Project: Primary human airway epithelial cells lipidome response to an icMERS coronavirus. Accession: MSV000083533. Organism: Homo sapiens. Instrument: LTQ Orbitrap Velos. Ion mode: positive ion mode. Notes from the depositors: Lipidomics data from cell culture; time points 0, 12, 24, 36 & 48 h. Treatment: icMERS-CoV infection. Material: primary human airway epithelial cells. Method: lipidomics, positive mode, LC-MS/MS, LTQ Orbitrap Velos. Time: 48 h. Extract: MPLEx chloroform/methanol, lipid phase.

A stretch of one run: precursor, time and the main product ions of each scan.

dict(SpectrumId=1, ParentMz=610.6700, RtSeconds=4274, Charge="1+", MZ=[591.8826,592.8773], intensity=[100,11])

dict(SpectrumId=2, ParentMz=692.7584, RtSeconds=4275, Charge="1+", MZ=[370.3730,673.9314,674.9264,675.7869], intensity=[17,5,18,100])

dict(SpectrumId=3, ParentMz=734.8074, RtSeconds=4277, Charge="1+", MZ=[184.0724,422.4693,450.5006,478.5323,479.5354,482.5262,506.5632,507.5638,510.5602,534.5945,562.6257,716.7977,717.7997,734.8076], intensity=[12,1,1,8,1,1,7,1,1,2,1,5,2,100])

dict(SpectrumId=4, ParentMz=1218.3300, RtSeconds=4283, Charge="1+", MZ=[608.6668,609.6708,610.6744], intensity=[49,100,51])

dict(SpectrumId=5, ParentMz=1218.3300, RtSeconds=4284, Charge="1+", MZ=[608.8569,609.7794,610.7401], intensity=[52,100,50])

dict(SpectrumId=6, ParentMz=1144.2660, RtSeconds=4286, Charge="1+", MZ=[435.4223,504.3482,560.4463,583.6971,601.8557,639.7346,775.1381,804.9451,891.9703,892.8345,906.1287,1004.2170,1040.9856,1073.6688,1114.7264,1117.0648,1126.4895,1135.7396], intensity=[26,20,41,38,23,31,21,29,19,75,24,38,39,17,87,27,100,30])

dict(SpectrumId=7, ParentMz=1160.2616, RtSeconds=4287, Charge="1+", MZ=[296.3294,552.6045,580.6359,608.6664], intensity=[5,92,33,100])

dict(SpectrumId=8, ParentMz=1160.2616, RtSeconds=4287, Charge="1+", MZ=[552.7118,580.7659,608.7792], intensity=[79,28,100])

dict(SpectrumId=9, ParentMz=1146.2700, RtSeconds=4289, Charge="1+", MZ=[532.5643,538.6937,546.4474,547.5093,552.6575,560.4739,561.6653,566.7540,580.8228,594.7051,608.7364,913.8405,1101.2292,1110.1455,1112.4521,1128.2662,1137.2158,1146.2799], intensity=[8,56,6,5,83,32,4,10,23,67,100,5,6,5,4,7,5,39])

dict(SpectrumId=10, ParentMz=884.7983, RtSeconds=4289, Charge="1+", MZ=[109.0349,115.9563,184.0722,184.8266,201.9575,216.1712,250.7907,250.8032,264.2666,266.8821,360.4326,362.8331,490.5209,555.3881,634.2285], intensity=[5,5,100,5,5,5,4,4,36,6,5,5,5,6,5])

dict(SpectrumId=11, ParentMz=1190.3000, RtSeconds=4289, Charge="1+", MZ=[580.6354,581.6384,582.6420,608.6660,609.6696,610.6733], intensity=[52,99,45,48,100,48])

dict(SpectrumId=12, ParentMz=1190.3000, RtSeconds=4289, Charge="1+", MZ=[580.7753,581.7650,582.7371,608.8124,609.8026,610.7666], intensity=[50,94,46,48,100,56])

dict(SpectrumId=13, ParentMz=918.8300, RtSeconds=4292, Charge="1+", MZ=[590.6215,591.6145,592.6783,593.6438,603.5967,604.6275,605.6127,617.6619,618.6521,619.6346,631.6614,632.6623,633.6691,883.9818,901.2157,901.9436], intensity=[10,11,5,6,15,46,46,27,95,100,5,9,10,4,7,52])

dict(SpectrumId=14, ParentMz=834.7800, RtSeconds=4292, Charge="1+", MZ=[510.7638,535.5667,537.5935,549.5889,551.7117,561.5897,563.7119,566.7238,575.6164,576.9153,577.7260,578.6210,589.6261,594.8405,776.6777,799.9644,816.9094,817.8289], intensity=[11,73,9,50,10,53,82,35,25,23,27,20,61,15,14,10,47,100])

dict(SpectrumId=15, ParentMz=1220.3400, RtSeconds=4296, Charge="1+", MZ=[608.6669,609.6705,610.6740,611.6772,612.6800], intensity=[18,68,100,65,17])

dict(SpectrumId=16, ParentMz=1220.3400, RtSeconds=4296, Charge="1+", MZ=[608.8251,609.8179,610.7882,611.7732,612.7538], intensity=[17,67,100,72,19])

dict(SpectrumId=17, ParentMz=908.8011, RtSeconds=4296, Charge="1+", MZ=[580.6431,599.6057,601.6799,605.6528,606.7125,607.6979,608.6783,609.7152,623.7139,624.6257,625.6436,626.6487,627.6577,651.6444,652.6566,653.7253,891.0402,891.9570], intensity=[9,8,7,7,12,20,18,11,18,10,100,35,21,41,10,9,10,21])

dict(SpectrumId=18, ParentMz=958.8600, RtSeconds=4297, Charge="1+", MZ=[605.7589,606.6688,625.6173,631.6978,632.7015,633.6772,649.6761,651.7296,655.6953,656.7970,657.7034,658.7009,659.6912,675.6742,677.6827,923.9987,941.0404,941.9823], intensity=[15,15,25,11,10,10,9,19,10,11,18,31,21,12,65,12,25,100])

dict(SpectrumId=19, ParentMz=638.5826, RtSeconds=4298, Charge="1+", MZ=[283.3351,300.2681,301.3406,311.3226,339.4034,357.3398,367.3582,492.7444,548.7332,578.4001,580.6282,582.4525,596.2662,602.8276,603.7977,619.9801,620.7637,621.7913], intensity=[57,8,13,54,7,13,9,8,28,18,17,14,6,9,7,23,100,23])

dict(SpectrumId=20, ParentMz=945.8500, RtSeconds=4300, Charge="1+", MZ=[603.6426,604.5880,605.6459,606.6439,617.7767,618.6830,619.6321,620.6918,630.6991,631.6837,632.6741,643.6805,644.6989,645.6887,646.6837,910.9607,927.8282,928.9877], intensity=[6,8,11,8,10,15,21,15,12,19,19,11,23,37,40,14,20,100])

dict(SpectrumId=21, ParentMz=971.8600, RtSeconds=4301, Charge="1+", MZ=[619.6647,643.7634,645.6478,646.5880,647.5736,648.5443,651.6857,652.6780,654.6238,657.7621,658.7629,671.7310,672.7250,912.0568,936.9862,953.1965,954.0759,954.9617], intensity=[9,11,20,38,47,57,15,30,13,12,10,31,16,11,15,31,66,100])

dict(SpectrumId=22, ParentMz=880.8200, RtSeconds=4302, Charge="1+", MZ=[551.7032,552.6441,553.6567,577.6996,578.6713,579.6765,580.6752,581.6521,605.6575,606.6997,607.6693,863.9225], intensity=[5,12,11,25,76,100,71,71,19,67,85,23])

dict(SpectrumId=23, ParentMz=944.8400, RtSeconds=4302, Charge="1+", MZ=[604.5958,605.6344,616.6510,617.6530,618.6367,619.6108,630.6260,631.6475,633.6656,642.6132,643.6487,644.6686,645.6499,646.6768,647.6467,909.9213,927.1499,927.9711], intensity=[8,9,7,14,19,19,17,19,6,8,17,36,41,6,6,12,18,100])

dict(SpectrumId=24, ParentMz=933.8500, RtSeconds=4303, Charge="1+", MZ=[603.6484,604.6799,605.6709,606.6780,607.6729,627.6975,631.7017,632.7328,633.7255,634.7084,649.6486,651.6618,916.0883,916.9756], intensity=[8,32,57,41,4,11,15,56,100,78,14,15,11,54])

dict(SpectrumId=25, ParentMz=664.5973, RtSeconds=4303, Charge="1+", MZ=[97.1006,309.2767,311.2932,324.3582,328.3547,338.3766,340.3913,352.3913,356.3861,384.1426,439.2013,440.2038,495.2624,496.2663,551.3246,552.3285,646.7177], intensity=[6,9,12,5,13,16,14,44,65,5,24,37,40,100,4,20,32])

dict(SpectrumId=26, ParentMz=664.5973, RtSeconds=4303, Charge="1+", MZ=[369.3467,552.5284,607.4766,608.4841,646.7256,647.7958], intensity=[8,13,13,100,15,9])

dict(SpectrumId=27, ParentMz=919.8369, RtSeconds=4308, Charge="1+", MZ=[97.1006,153.0677,226.2379,231.0105,231.8299,245.7812,282.0785,293.8165,392.3013,399.2413,495.5228,605.5350,619.5235,626.0138,700.7804,774.8152,838.8116,879.8362], intensity=[75,59,59,55,57,67,54,61,55,56,65,94,100,56,56,58,59,74])

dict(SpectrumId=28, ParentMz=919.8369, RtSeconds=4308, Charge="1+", MZ=[577.6312,592.7145,593.6870,601.6836,604.6899,605.6587,607.7717,619.5999,620.6339,621.7100,629.7625,633.6495,647.7408,864.9226,885.9891,902.3419,902.9814,903.9816], intensity=[17,9,25,9,8,64,9,100,35,81,9,11,13,19,40,11,36,66])

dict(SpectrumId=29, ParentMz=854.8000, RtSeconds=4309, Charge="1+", MZ=[551.6302,552.5754,553.5847,579.6138,580.6196,581.6128], intensity=[21,61,66,24,87,100])

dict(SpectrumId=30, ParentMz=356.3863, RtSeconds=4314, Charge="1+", MZ=[338.3934,339.2870], intensity=[100,7])

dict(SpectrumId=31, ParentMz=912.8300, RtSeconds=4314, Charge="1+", MZ=[95.0847,97.1008,98.8937,109.1006,123.1163,135.1160,184.0725,264.2656,286.2303,296.9702,316.0249,606.5420,608.5681,627.5227,628.5336,629.5344,630.5264,873.1606], intensity=[100,79,35,90,67,55,49,64,35,36,37,45,35,49,76,54,40,37])

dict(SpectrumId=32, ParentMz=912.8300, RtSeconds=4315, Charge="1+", MZ=[561.5723,563.7087,587.6169,589.6156,601.5775,613.6196,626.6294,627.6274,628.6226,629.6307,630.6400,653.7462,654.6557,655.6940,656.7194,894.0222,895.0284,895.9260], intensity=[9,6,5,17,6,11,11,27,50,78,21,8,15,21,8,7,33,100])

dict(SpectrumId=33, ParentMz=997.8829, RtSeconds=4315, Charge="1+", MZ=[659.6747,669.6953,678.7219,697.9337,713.8184,715.5470,768.8710,825.7542,867.7559,899.9884,924.0472,937.8563,952.0505,962.1248,962.9308,970.2024,980.0229,981.0370], intensity=[6,7,8,11,12,13,7,6,12,6,6,9,6,13,10,5,92,100])

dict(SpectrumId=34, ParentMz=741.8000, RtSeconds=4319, MZ=[132.1375,133.1409,608.6677,609.6705,610.6741,741.7916], intensity=[16,6,5,36,100,4])

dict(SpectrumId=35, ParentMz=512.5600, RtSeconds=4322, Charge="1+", MZ=[356.3859,357.3896,358.3927], intensity=[16,92,100])

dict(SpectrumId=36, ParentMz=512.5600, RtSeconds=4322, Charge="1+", MZ=[357.4286,358.3911,359.1775], intensity=[94,100,5])

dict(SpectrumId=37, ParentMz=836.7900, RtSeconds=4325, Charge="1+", MZ=[535.6132,537.6116,549.6963,551.6958,552.6019,563.6536,565.7102,577.5933,578.8114,579.5786,591.6814,776.7969,777.7262,780.8362,801.9513,818.1835,819.0234,820.0145], intensity=[14,54,13,31,7,100,25,64,9,12,24,16,15,8,11,10,40,47])

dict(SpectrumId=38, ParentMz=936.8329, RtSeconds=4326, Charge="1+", MZ=[601.6376,625.6432,626.6551,627.6387,628.7078,629.7585,630.7161,631.7522,651.6492,652.6660,653.6620,654.6748,655.6486,679.6724,680.6749,919.0186,919.9669], intensity=[7,16,8,29,17,8,5,6,72,45,100,35,11,83,10,10,23])

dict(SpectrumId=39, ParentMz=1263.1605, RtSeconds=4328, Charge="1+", MZ=[490.1608,650.6199,651.4771,658.6026,659.6686,676.4990,684.4540,686.9899,700.9469,701.7622,702.7189,703.5742,980.0286,1101.7771,1232.3849,1246.1539,1246.9403,1254.9733], intensity=[24,26,47,76,91,37,19,31,53,39,80,100,21,25,19,98,34,44])

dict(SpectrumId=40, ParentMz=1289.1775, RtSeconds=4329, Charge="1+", MZ=[112.8692,309.8553,322.2495,384.3296,466.9656,539.4050,545.3385,556.0750,602.5635,686.5109,700.5384,701.5496,702.5410,728.5654,833.1126,1027.5424,1230.6010,1269.4443], intensity=[5,5,5,5,5,5,5,5,13,5,100,17,10,10,6,5,5,10])

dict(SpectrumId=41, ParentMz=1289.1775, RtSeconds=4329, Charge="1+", MZ=[700.6071,701.6104,702.6857,728.7053,1271.3542], intensity=[100,28,11,14,6])

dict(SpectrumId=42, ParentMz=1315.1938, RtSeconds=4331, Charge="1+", MZ=[700.6356,701.7244,702.7532,712.6616,728.7816,742.7510,754.7666,756.8339,763.0760,763.9822,1297.3682], intensity=[100,23,9,12,53,14,9,7,6,10,5])

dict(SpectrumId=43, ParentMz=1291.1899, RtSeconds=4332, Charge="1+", MZ=[650.5159,652.5864,659.7112,678.7659,680.8481,686.6420,700.6931,701.6436,702.6325,704.7781,708.6095,714.8072,728.7193,729.7856,730.6581,742.7023,1273.3983,1274.2235], intensity=[31,7,11,11,9,27,56,100,45,7,7,25,17,23,9,9,20,10])

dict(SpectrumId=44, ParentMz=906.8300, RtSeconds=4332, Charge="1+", MZ=[551.5981,577.6362,578.6549,579.6499,603.6516,604.6886,605.6781,606.6635,607.6516,632.7036,633.6820,889.9391], intensity=[7,5,8,23,7,25,100,42,63,7,30,20])

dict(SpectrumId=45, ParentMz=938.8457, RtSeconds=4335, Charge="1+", MZ=[266.2169,655.6377,681.6347,921.8499], intensity=[6,100,9,19])

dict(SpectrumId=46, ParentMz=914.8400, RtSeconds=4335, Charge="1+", MZ=[589.6492,591.7300,601.7230,603.7136,615.6840,617.7210,629.6508,630.6722,631.7557,632.7875,655.6865,656.7347,657.7129,658.7883,880.0084,896.5016,897.2832,897.9734], intensity=[24,9,6,11,42,6,31,40,45,9,15,70,100,16,6,12,31,88])

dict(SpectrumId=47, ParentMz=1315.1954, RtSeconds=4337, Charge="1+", MZ=[587.6818,651.0301,700.7028,701.5651,702.7335,712.5314,714.6685,729.8060,730.7816,742.6284,743.4749,756.7065,784.7996,1035.0795,1052.2717,1283.9808,1299.0643,1300.0094], intensity=[11,11,50,78,35,15,99,30,35,33,9,81,100,10,10,15,10,10])

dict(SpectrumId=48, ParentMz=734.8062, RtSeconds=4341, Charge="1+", MZ=[184.0402,356.3716,370.3645,716.2144,717.6864], intensity=[17,6,5,5,100])

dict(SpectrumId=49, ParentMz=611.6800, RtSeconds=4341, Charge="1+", MZ=[592.8514,593.7579], intensity=[100,11])

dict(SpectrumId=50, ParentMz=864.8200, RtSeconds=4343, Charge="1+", MZ=[535.7612,537.6747,551.5631,562.9567,563.5962,564.6122,565.5698,577.5848,578.6325,579.6759,590.6907,591.6262,592.6130,593.6414,605.7211,830.1088,846.8820,847.9547], intensity=[6,6,18,5,44,13,100,42,5,28,9,70,5,9,14,6,26,31])

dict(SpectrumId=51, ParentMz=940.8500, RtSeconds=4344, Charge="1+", MZ=[589.6624,615.7100,617.7085,628.7120,629.6367,641.6707,654.6959,655.6809,656.6862,657.6810,682.8136,683.7513,922.2733,923.1400,923.9740], intensity=[24,4,6,5,6,20,6,27,39,56,18,18,7,19,100])

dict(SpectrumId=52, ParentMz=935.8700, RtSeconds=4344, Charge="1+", MZ=[578.6204,579.6373,580.6182,605.6578,606.6589,607.6700,608.6516,631.7053,632.6918,633.6716,634.6830,635.6797,636.6768,660.7144,661.7030,662.6937,918.0105,918.9496], intensity=[19,31,19,21,45,67,50,7,40,76,100,87,63,13,30,28,9,57])

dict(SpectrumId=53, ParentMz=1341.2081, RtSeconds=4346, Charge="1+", MZ=[700.6038,701.5645,714.8522,728.6700,729.6736,734.9259,738.0744,742.6604,743.8964,755.7631,756.8313,757.7557,762.9546,784.8431,790.9971,1282.2209,1324.4843,1333.3942], intensity=[100,53,11,25,17,15,17,21,11,14,11,34,40,14,44,11,37,12])

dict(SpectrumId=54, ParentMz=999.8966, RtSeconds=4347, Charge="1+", MZ=[629.2191,630.6531,632.7565,633.8400,648.8022,660.7399,672.8448,673.8046,674.8029,697.9033,698.7723,716.6504,912.0427,964.1437,964.9983,968.1586,982.0574,983.0261], intensity=[10,7,8,31,7,11,6,9,13,8,9,9,9,8,7,11,100,93])

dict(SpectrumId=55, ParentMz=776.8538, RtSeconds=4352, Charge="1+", MZ=[370.4232,758.3395,759.7534], intensity=[8,8,100])

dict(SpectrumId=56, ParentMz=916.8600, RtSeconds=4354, MZ=[564.6381,565.5953,589.6855,591.6416,603.6368,605.6677,615.6385,616.7968,617.6216,631.6794,632.6486,633.6442,634.6919,643.7209,659.7120,660.7238,899.0337,899.9363], intensity=[13,8,12,13,50,7,10,10,100,20,20,16,9,6,8,7,24,86])

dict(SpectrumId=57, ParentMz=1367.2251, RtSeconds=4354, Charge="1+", MZ=[644.7300,728.7834,738.8198,742.7532,756.8174,764.8833,780.7548,782.8090,784.7368,785.7487,790.8435,806.7753,1307.4463,1331.5299,1337.7433,1349.2861,1350.2479,1354.8467], intensity=[12,17,10,15,34,55,26,27,100,13,19,13,14,20,11,38,13,14])

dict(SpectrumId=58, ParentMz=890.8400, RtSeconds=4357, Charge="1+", MZ=[563.6824,565.7311,577.6455,589.6272,590.7375,591.6165,603.6287,604.6986,605.6320,606.7585,607.7225,617.5909,619.7546,632.7440,633.7444,872.8473,873.9182], intensity=[8,6,30,23,7,100,33,8,25,12,13,29,4,5,12,17,34])

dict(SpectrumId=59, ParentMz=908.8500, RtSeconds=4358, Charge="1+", MZ=[578.6726,579.6530,580.6688,581.6617,605.7260,606.6906,607.6896,608.6841,609.7089,625.6287,626.6320,627.7518,634.7029,635.7072,792.0367,891.0116,892.0316], intensity=[6,10,7,7,24,74,100,32,33,11,6,8,12,16,26,6,13])

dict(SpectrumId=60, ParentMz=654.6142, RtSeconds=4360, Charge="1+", MZ=[189.2205,311.3632,339.3803,345.3453,365.3649,536.6394,578.0763,578.8120,580.5576,594.5453,595.3583,596.6053,599.4136,618.6757,619.6281,636.6440,637.6163,638.6112], intensity=[7,10,12,6,14,11,12,9,10,14,6,13,13,8,7,100,56,7])

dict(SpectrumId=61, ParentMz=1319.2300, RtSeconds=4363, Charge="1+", MZ=[700.7197,701.6033,702.7186,708.6572,714.6740,715.6371,716.7440,732.8193,736.7991,742.7577,743.6727,757.6935,758.7520,784.7097,785.7979,786.7854,1301.3477,1302.2457], intensity=[14,19,15,20,42,27,13,24,15,100,15,42,14,31,19,15,29,14])

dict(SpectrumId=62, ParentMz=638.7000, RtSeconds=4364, MZ=[619.8883,620.8849], intensity=[100,18])

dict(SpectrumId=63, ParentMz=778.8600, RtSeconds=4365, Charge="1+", MZ=[356.4126,371.4594,372.4196,439.4461,440.4419,734.8362,743.7499,760.6636,761.8297], intensity=[8,4,7,28,30,6,11,25,100])

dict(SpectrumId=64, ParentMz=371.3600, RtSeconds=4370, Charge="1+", MZ=[136.1716,161.1057,162.0984,190.1441,204.1154,205.1491,216.1850,234.2760,235.1939,244.1725,245.1964,258.2672,259.2123,260.2973,261.2257,275.2726,288.3101,289.2882], intensity=[43,40,62,51,60,40,39,72,41,100,99,49,49,53,64,56,44,93])

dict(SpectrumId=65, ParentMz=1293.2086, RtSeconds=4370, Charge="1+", MZ=[650.5839,651.8697,680.8502,705.4714,730.7244,732.8029,789.0763,925.0312,1008.2509,1042.0237,1059.5685,1203.3668,1216.7397,1232.1112,1247.5769,1275.2550,1276.2402,1284.9167], intensity=[20,13,12,16,11,20,13,19,10,13,11,28,9,25,12,100,28,18])

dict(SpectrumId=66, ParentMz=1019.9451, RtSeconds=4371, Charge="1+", MZ=[369.3825,649.7052,651.6713,655.7593,663.7949,677.8246,689.7450,697.7532,703.6848,717.7157,723.8612,731.7474,737.8660,743.8239,757.8958,759.7500,811.8124,1002.1088], intensity=[100,26,46,5,7,5,18,13,12,8,13,21,41,9,9,5,9,19])

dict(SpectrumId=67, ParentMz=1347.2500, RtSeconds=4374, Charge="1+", MZ=[603.7604,736.6743,742.7351,743.7563,744.8253,784.7517,785.7040,786.7336,787.6689,1311.8475,1329.3804], intensity=[6,5,67,19,13,45,100,95,5,4,16])

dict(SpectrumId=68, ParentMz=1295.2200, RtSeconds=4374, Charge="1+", MZ=[650.7503,692.8148,708.7192,717.8033,736.8165,766.9506,875.2485,966.9572,1003.0609,1041.8691,1042.9081,1044.0660,1083.0767,1113.3280,1235.4728,1259.2666,1277.4288,1278.4390], intensity=[14,19,100,12,32,11,12,16,22,17,45,15,31,12,18,19,92,22])

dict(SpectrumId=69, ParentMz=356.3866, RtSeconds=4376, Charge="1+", MZ=[109.1158,141.9932,165.1116,167.1220,169.2063,187.2016,189.1323,211.2173,217.2442,234.2922,251.2790,254.2179,286.0589,298.2220,312.2628,320.2842], intensity=[23,26,13,18,27,27,12,32,55,25,18,55,16,18,43,100])

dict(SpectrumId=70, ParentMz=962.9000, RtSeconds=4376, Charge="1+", MZ=[577.6198,578.6083,579.6030,605.6512,606.6438,607.6411,634.6727,635.6710,659.7323,660.7087,661.7100,662.7303,663.7202,687.7753,688.7532,689.7197,945.2899,945.9911], intensity=[27,62,51,19,42,33,20,18,11,42,68,94,100,13,44,57,16,55])

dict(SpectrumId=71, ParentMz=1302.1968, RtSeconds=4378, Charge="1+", MZ=[693.9647,698.9828,700.8440,702.6938,714.6835,715.6350,716.4213,741.7168,742.8972,743.7226,754.6825,975.1177,989.0056,1242.4021,1247.3875,1256.4609,1284.5219,1285.5205], intensity=[13,10,11,15,48,100,14,19,36,14,11,11,17,22,11,14,59,11])

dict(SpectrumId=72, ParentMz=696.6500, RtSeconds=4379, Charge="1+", MZ=[90.0212,169.1704,227.1544,268.7956,270.0624,311.2905,371.3435,473.7939,483.0305,663.0320,677.0873], intensity=[52,57,56,50,53,100,52,56,51,54,60])

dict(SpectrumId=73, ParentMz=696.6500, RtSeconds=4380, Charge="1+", MZ=[311.2946,369.4293,370.4030,371.4201,636.3789,637.3806,678.6443,679.6932], intensity=[8,51,100,68,11,5,47,25])

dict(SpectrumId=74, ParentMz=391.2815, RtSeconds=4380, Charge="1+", MZ=[71.1030,113.0595,148.9939,166.9866,261.0498,279.0948,373.2237], intensity=[12,33,91,25,24,100,8])
